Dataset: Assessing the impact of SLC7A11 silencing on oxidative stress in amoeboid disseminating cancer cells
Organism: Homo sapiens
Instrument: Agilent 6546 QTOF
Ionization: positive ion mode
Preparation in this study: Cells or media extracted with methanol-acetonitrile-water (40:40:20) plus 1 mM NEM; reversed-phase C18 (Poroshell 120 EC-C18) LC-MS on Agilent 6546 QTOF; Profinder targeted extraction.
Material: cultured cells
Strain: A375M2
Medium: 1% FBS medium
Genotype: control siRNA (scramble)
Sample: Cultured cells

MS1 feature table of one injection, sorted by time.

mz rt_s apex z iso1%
577.940 476 8.7e3 1 26
369.111 476 8.4e3 - -
485.356 476 7.7e3 1 39
366.007 476 7.4e3 - -
555.960 476 7.2e3 - -
279.073 476 6.8e3 - -
117.057 476 6.5e3 - -
503.209 476 6.3e3 - -
104.049 476 6.0e3 - -
331.165 476 6.0e3 - -
234.060 476 5.5e3 - -
250.038 476 5.2e3 - -
401.977 477 1.5e4 1 18
204.033 477 1.5e4 1 21
196.125 477 1.1e4 - -
104.064 477 1.1e4 - -
169.133 477 1.1e4 - -
417.943 477 8.1e3 1 23
101.038 477 8.1e3 - -
465.163 477 6.6e3 - -
214.927 478 1.6e4 - -
468.279 478 1.3e4 1 28
313.223 478 7.8e3 - -
471.205 478 6.0e3 - -
386.000 478 5.9e3 - -
245.185 479 8.0e3 - -
423.959 479 6.5e3 - -
449.223 479 6.0e3 - -
578.364 480 1.4e4 1 38
396.886 480 7.2e3 - -
261.090 481 7.0e3 - -
423.142 482 9.8e3 - -
407.165 482 5.2e3 - -
477.174 483 2.7e4 1 17
258.072 483 2.7e4 - -
456.008 483 2.6e4 1 18
124.075 483 2.3e4 - -
483.191 483 1.8e4 1 29
609.990 483 1.5e4 - -
128.002 483 1.5e4 - -
224.089 483 1.5e4 - -
418.050 483 1.3e4 1 25
471.975 483 1.2e4 - -
631.970 483 1.2e4 1 28
440.042 483 9.7e3 - -
420.039 483 9.1e3 - -
653.137 483 9.0e3 1 28
160.096 483 8.9e3 - -
116.034 483 7.9e3 - -
647.938 483 7.6e3 - -
462.024 483 6.9e3 - -
675.116 483 6.7e3 - -
200.059 483 5.4e3 - -
418.061 483 5.4e3 - -
675.935 483 5.4e3 - -
242.085 484 1.1e4 - -
653.953 484 8.3e3 - -
256.153 484 7.8e3 - -
477.990 484 7.7e3 - -
341.911 484 6.3e3 - -
174.148 485 1.7e4 1 16
204.038 485 1.4e4 - -
100.075 485 1.0e4 - -
136.076 485 5.3e3 - -
343.987 486 1.2e4 - -
490.159 487 1.1e4 - -
357.975 487 8.9e3 - -
231.083 487 7.6e3 - -
254.185 487 5.8e3 - -
669.029 488 1.6e4 - -
211.143 488 1.5e4 - -
653.063 488 1.5e4 - -
844.992 488 1.1e4 - -
631.075 489 1.8e4 - -
690.193 489 1.8e4 - -
823.011 489 1.5e4 - -
213.535 489 1.0e4 - -
807.042 489 7.5e3 - -
1277.120 489 5.9e3 - -
655.039 489 5.3e3 - -
1513.963 491 1.8e4 1 32
1386.376 491 1.2e4 1 40
259.038 491 9.8e3 - -
295.073 491 7.6e3 - -
129.995 491 7.4e3 - -
126.062 491 7.0e3 - -
398.098 491 6.9e3 - -
1385.898 491 6.7e3 - -
331.114 492 2.2e4 - -
199.070 492 1.2e4 - -
433.509 492 9.3e3 2 39
145.060 492 7.6e3 - -
1316.871 492 7.5e3 1 45
204.067 492 6.4e3 - -
1405.350 492 6.1e3 2 88
162.021 492 6.1e3 - -
433.663 492 5.8e3 - -
1180.308 492 5.3e3 2 88
433.045 492 5.2e3 - -
360.111 493 2.6e4 - -
485.357 493 2.0e4 1 41
212.046 493 1.7e4 - -
269.056 493 1.3e4 - -
302.195 493 1.0e4 - -
561.195 493 9.3e3 - -
107.060 493 6.8e3 - -
1100.310 493 6.1e3 2 86
925.200 493 5.5e3 - -
1065.196 494 9.7e3 - -
102.091 494 9.6e3 - -
1217.192 494 9.4e3 - -
649.046 494 9.3e3 - -
295.128 494 9.2e3 - -
471.203 494 8.7e3 - -
601.332 494 8.2e3 - -
1239.172 494 5.7e3 - -
1086.191 494 5.2e3 - -
465.317 495 2.0e4 1 23
410.097 495 9.9e3 - -
433.535 495 8.3e3 - -
1065.217 495 6.6e3 - -
1188.796 495 5.7e3 2 94
437.108 495 5.2e3 - -
433.410 496 1.4e4 - -
433.436 496 1.3e4 3 47
537.183 496 1.2e4 1 35
1335.343 497 1.9e4 1 52
905.214 497 1.3e4 1 22
433.461 497 1.2e4 3 47
247.074 497 9.9e3 - -
114.001 497 8.6e3 - -
181.060 497 8.5e3 - -
905.230 497 7.8e3 1 37
1601.439 497 6.7e3 2 127
112.021 497 6.7e3 - -
433.669 497 6.5e3 - -
377.119 497 5.8e3 - -
257.076 497 5.8e3 - -
211.070 497 5.6e3 - -
110.060 497 5.6e3 - -
433.744 497 5.5e3 3 95
130.031 497 5.5e3 - -
433.699 497 5.4e3 - -
188.037 497 5.2e3 - -
313.084 498 2.3e4 1 19
340.095 498 1.9e4 - -
1297.897 498 1.7e4 1 56
1513.459 498 1.6e4 2 128
239.084 498 1.5e4 - -
128.034 498 1.5e4 - -
1513.477 498 1.2e4 2 174
1300.396 498 1.1e4 - -
1514.487 498 1.1e4 - -
233.058 498 1.1e4 - -
433.485 498 1.1e4 - -
231.043 498 9.3e3 - -
1386.877 498 8.3e3 - -
156.011 498 7.8e3 - -
213.068 498 6.8e3 - -
136.039 498 6.5e3 - -
332.107 498 6.5e3 - -
1602.943 498 6.3e3 - -
1397.365 498 6.2e3 - -
229.063 498 6.0e3 - -
1308.385 498 5.9e3 2 112
1515.951 498 5.8e3 - -
1525.448 498 5.7e3 1 48
102.054 498 5.6e3 - -
274.102 498 5.5e3 - -
433.872 498 5.4e3 - -
1387.376 498 5.4e3 - -
1532.935 498 5.3e3 1 87
141.000 498 5.3e3 - -
433.562 498 5.2e3 - -
433.847 498 5.2e3 - -
1473.359 499 2.1e4 1 76
258.090 499 2.0e4 1 16
230.047 499 2.0e4 1 24
142.032 499 1.6e4 - -
1319.374 499 1.5e4 1 80
129.065 499 1.2e4 - -
1385.378 499 1.0e4 2 126
153.065 499 9.3e3 - -
185.037 499 8.7e3 - -
129.073 499 8.6e3 - -
433.516 499 8.6e3 3 58
183.058 499 8.5e3 - -
433.586 499 7.5e3 - -
179.048 499 6.7e3 - -
433.547 499 6.6e3 - -
187.053 499 6.5e3 - -
266.095 499 6.0e3 - -
433.692 499 5.4e3 - -
259.074 500 1.5e4 - -
441.330 500 1.0e4 - -
326.077 500 9.4e3 - -
128.078 500 7.7e3 - -
1513.316 500 6.6e3 1 51
1337.342 500 6.3e3 1 56
1601.961 500 5.9e3 1 102
1404.348 500 5.7e3 2 107
204.530 500 5.2e3 - -
530.189 501 2.3e4 - -
472.089 501 2.0e4 - -
890.248 501 9.2e3 1 28
458.130 501 8.2e3 - -
172.042 501 5.2e3 - -
160.042 502 2.0e4 - -
827.927 502 1.4e4 3 80
709.940 502 1.3e4 - -
709.798 502 1.3e4 - -
1511.305 502 1.1e4 - -
438.093 502 1.1e4 1 29
710.083 502 9.0e3 - -
1495.338 502 9.0e3 1 89
709.655 502 7.9e3 - -
565.180 502 5.5e3 - -
1513.303 502 5.3e3 1 64
1188.280 502 5.2e3 - -
1085.190 503 1.1e4 1 44
827.762 503 9.1e3 3 167
108.044 503 7.3e3 - -
710.227 503 7.3e3 - -
621.200 503 5.4e3 - -
1063.209 504 2.5e4 1 45
633.059 504 2.2e4 1 23
369.212 504 1.8e4 1 28
1255.138 504 7.4e3 1 58
531.191 504 5.8e3 - -
197.989 505 1.5e4 - -
909.228 505 1.2e4 1 35
473.088 505 1.2e4 - -
1101.153 505 1.1e4 1 47
144.065 505 1.1e4 - -
684.994 505 9.3e3 - -
632.072 505 8.0e3 - -
844.983 505 8.0e3 - -
1277.114 505 7.0e3 - -
1117.125 505 6.8e3 - -
1277.127 505 6.4e3 - -
116.034 505 6.1e3 - -
827.933 505 6.1e3 3 111
809.022 505 5.8e3 - -
536.267 505 5.6e3 - -
925.190 505 5.6e3 - -
477.100 506 2.4e4 1 23
669.026 506 1.9e4 - -
823.010 506 1.8e4 1 24
653.062 506 1.6e4 1 23
844.992 506 1.3e4 - -
860.954 506 9.4e3 - -
807.041 506 9.3e3 - -
141.102 506 7.5e3 - -
829.024 506 6.4e3 - -
675.043 506 6.2e3 - -
493.065 506 5.9e3 - -
691.008 507 6.2e3 - -
499.082 507 6.1e3 - -
866.968 507 6.0e3 - -
585.371 509 8.0e3 - -
102.091 509 7.8e3 - -
100.963 509 7.6e3 - -
136.930 509 7.5e3 - -
397.305 509 6.7e3 - -
123.116 509 6.3e3 - -
198.917 509 5.8e3 - -
302.195 509 5.4e3 - -
893.166 509 5.3e3 - -
298.095 510 1.5e4 - -
117.931 510 9.9e3 - -
321.150 510 5.7e3 - -
218.939 511 2.4e4 - -
376.892 511 1.5e4 - -
118.927 511 8.2e3 - -
321.151 511 6.4e3 - -
173.089 511 5.7e3 - -
200.928 512 1.3e4 - -
278.905 512 9.1e3 - -
230.889 512 8.2e3 - -
228.923 512 8.1e3 - -
234.159 512 8.1e3 - -
396.886 512 6.6e3 - -
121.050 512 5.7e3 - -
857.239 512 5.7e3 3 117
857.411 512 5.5e3 2 70
827.919 513 2.0e4 3 148
993.500 513 1.4e4 1 17
710.363 513 1.1e4 - -
993.700 513 1.1e4 - -
993.302 513 1.0e4 - -
709.649 513 9.9e3 - -
295.092 513 9.0e3 - -
827.754 513 8.4e3 - -
994.102 513 8.2e3 - -
282.892 513 7.5e3 - -
857.418 513 7.4e3 2 52
116.089 513 5.8e3 - -
831.914 513 5.7e3 - -
715.643 513 5.4e3 - -
218.910 513 5.3e3 - -
710.075 514 2.4e4 - -
709.789 514 2.1e4 - -
710.219 514 1.8e4 - -
993.901 514 9.3e3 - -
362.758 514 8.5e3 2 44
109.943 514 8.4e3 - -
993.711 514 6.9e3 - -
834.406 514 6.4e3 - -
455.134 514 5.8e3 - -
621.319 514 5.3e3 - -
214.927 515 1.7e4 - -
275.109 515 1.4e4 - -
239.966 515 8.5e3 - -
397.217 515 7.5e3 - -
306.190 515 6.8e3 - -
863.740 515 5.2e3 - -
298.869 516 1.7e4 - -
372.870 516 8.5e3 - -
209.091 516 6.3e3 - -
180.929 517 2.1e4 - -
144.101 517 1.8e4 1 15
414.840 517 1.0e4 - -
102.942 517 9.5e3 - -
236.910 517 5.6e3 - -
428.827 518 2.6e4 - -
249.156 518 2.0e4 - -
140.950 518 1.3e4 - -
302.891 518 1.2e4 - -
566.844 518 1.1e4 - -
155.081 518 5.9e3 - -
227.175 518 5.7e3 - -
246.933 519 2.3e4 - -
126.936 520 7.6e3 - -
118.947 520 6.4e3 - -
618.074 521 2.4e4 - -
859.243 521 1.5e4 - -
987.705 521 1.2e4 1 83
1030.890 521 1.1e4 - -
1023.702 521 9.8e3 - -
824.592 521 9.3e3 - -
856.743 521 7.4e3 - -
618.450 521 7.1e3 - -
865.568 521 5.9e3 - -
1234.897 521 5.7e3 2 76
1027.495 521 5.6e3 1 76
993.102 521 5.4e3 - -
993.305 521 5.2e3 - -
705.795 522 2.6e4 1 64
988.707 522 2.6e4 - -
617.948 522 2.2e4 - -
852.918 522 2.1e4 - -
618.198 522 1.6e4 - -
617.822 522 1.6e4 2 65
852.751 522 1.5e4 3 126
829.914 522 1.4e4 - -
829.749 522 1.3e4 3 91
853.253 522 1.3e4 - -
1234.880 522 1.2e4 - -
1023.301 522 1.2e4 - -
992.504 522 1.1e4 - -
992.705 522 1.0e4 - -
1023.501 522 1.0e4 - -
1023.101 522 9.8e3 - -
859.576 522 8.9e3 - -
830.251 522 8.9e3 - -
859.080 522 8.6e3 3 135
736.782 522 7.8e3 - -
711.647 522 7.7e3 - -
1027.696 522 7.1e3 - -
1234.630 522 6.8e3 2 179
853.588 522 6.7e3 - -
617.695 522 6.7e3 - -
1030.688 522 6.6e3 1 62
1031.294 522 6.6e3 1 79
1235.383 522 6.6e3 - -
711.358 522 6.5e3 - -
1031.088 522 6.3e3 1 58
992.912 522 6.2e3 - -
1023.714 522 6.2e3 - -
995.498 522 6.1e3 1 62
711.789 522 6.1e3 - -
736.637 522 6.0e3 - -
1027.893 522 6.0e3 - -
1023.897 522 5.5e3 - -
882.414 522 5.5e3 - -
995.696 523 7.4e3 - -
174.877 525 6.5e3 - -
252.864 526 1.1e4 - -
455.942 526 8.3e3 - -
783.842 526 5.8e3 - -
264.898 527 7.2e3 - -
607.881 527 6.8e3 - -
475.970 527 6.3e3 - -
764.955 527 5.3e3 - -
613.899 528 8.5e3 - -
844.600 528 8.1e3 - -
379.990 528 6.8e3 - -
453.990 528 6.6e3 - -
244.036 528 6.1e3 - -
1013.118 528 5.5e3 - -
